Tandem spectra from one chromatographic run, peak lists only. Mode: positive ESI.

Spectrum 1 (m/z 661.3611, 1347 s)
LARGE	331.1869 353.1739
MEDIUM	101.0536 285.2322 291.2010 309.2078 310.1961 332.1896 335.2378 354.1862 355.1770 355.2603 659.3583 661.3707
SMALL	121.0945 277.2130 279.1971 292.2075 313.2119 351.2175 357.1940 362.7299 383.1362 391.2693 392.1916 474.1761 608.3605 643.4943

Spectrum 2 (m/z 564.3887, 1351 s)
LARGE	414.2988
MEDIUM	339.2655 415.2989
SMALL	105.0645 321.2528 337.2468 340.2816 412.2882 416.3006 432.3028

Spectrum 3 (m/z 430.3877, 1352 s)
LARGE	311.2924 430.3857
MEDIUM	312.2926
SMALL	313.2937

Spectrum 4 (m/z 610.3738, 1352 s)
LARGE	469.3520
MEDIUM	317.2021 414.2978 470.3542
SMALL	318.2039 335.2178 337.2450 339.1854 355.2562 415.3174 432.3106 471.3616 608.3488

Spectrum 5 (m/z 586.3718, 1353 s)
LARGE	586.3668
MEDIUM	293.2126 317.2057 454.2937
SMALL	105.0704 265.1258 275.0856 355.2413 358.2612 380.1363 390.1021 393.2786 399.2328 414.3089 422.2905 425.2247 425.3462 455.3055 459.2335 460.3197 473.2741 531.3242 539.3516 549.3193 552.4122 571.3771 583.3746 584.3604

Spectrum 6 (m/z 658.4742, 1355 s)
LARGE	101.0536 335.2140 658.4688
MEDIUM	102.0526 285.2403 295.2155 317.2104 327.0753 331.1819 333.2033 337.2396 349.1730 363.2541 371.2410 393.2759 641.4337 642.4498 643.4471 656.3185
SMALL	154.0758 280.2383 359.2169 364.2560 366.2644 367.1686 408.2923 413.2881 569.2854

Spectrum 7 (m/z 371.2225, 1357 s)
LARGE	105.0667
MEDIUM	106.0724 371.2180
SMALL	103.0509 122.0923 324.3236 369.3817

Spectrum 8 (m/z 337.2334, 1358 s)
LARGE	303.2170 337.2324
MEDIUM	291.2361 321.2405 335.2193
SMALL	105.0626 106.0621 107.0807 109.0520 110.0942 119.0761 120.0882 131.0872 133.0933 179.0789 257.2372 260.2158 272.3375 273.1843 275.1957 279.1797 283.2021 285.2108 286.2305 290.0725 304.2379 319.2863 322.2444

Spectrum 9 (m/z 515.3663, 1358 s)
LARGE	105.0667 291.2271
MEDIUM	89.0576 107.0434 109.0581 260.1722 268.2197 269.2071 279.1603 289.0853 293.2128 309.2080 325.2759 327.2721 328.2546 337.2601 338.1639 353.2313 364.2580 374.2111 380.3140 385.2220 400.1922 442.2496 443.3216 485.1682 497.3162 513.3387

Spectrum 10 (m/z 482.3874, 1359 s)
LARGE	411.3229 429.3308
MEDIUM	393.3115 412.3324 480.2881
SMALL	99.0779 102.0583 105.0591 107.0781 116.0380 118.0627 119.0817 274.1202 275.2014 283.1653 285.2447 286.2475 293.2219 315.1986 319.2341 344.2012 362.3231 395.3354 401.3477 404.2971 413.3247 430.3259 443.2947

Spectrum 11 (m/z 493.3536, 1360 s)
LARGE	105.0670 139.0680 291.1203 331.1829 355.2570 357.2628 429.1968 441.1996 457.3712 459.2248 474.3831 477.2326 491.3184
MEDIUM	121.0909 264.1686 289.2182 293.2122 315.2002 319.1996 328.1250 342.0685 353.2252 368.1295 401.3309 415.2933 427.2932 429.0638 431.2119

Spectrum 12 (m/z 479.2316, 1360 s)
LARGE	285.2335 411.3225
MEDIUM	98.9789 105.0676 111.0440 271.1998 277.2438 286.2437 319.1936 327.1984 427.3232 429.3262 438.2737 463.2667 477.3301
SMALL	109.0980 293.2474 303.1377 317.2076 334.0747 342.2519 375.2665 396.2408 399.2471 425.3283 437.1701 442.1806 443.4111

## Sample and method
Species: Niallia circulans
Mass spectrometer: micrOTOF-Q II
Preparation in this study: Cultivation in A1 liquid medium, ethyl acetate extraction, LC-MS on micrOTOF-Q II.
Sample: material: culture extract; extract: ethyl acetate; medium: A1 liquid medium
Data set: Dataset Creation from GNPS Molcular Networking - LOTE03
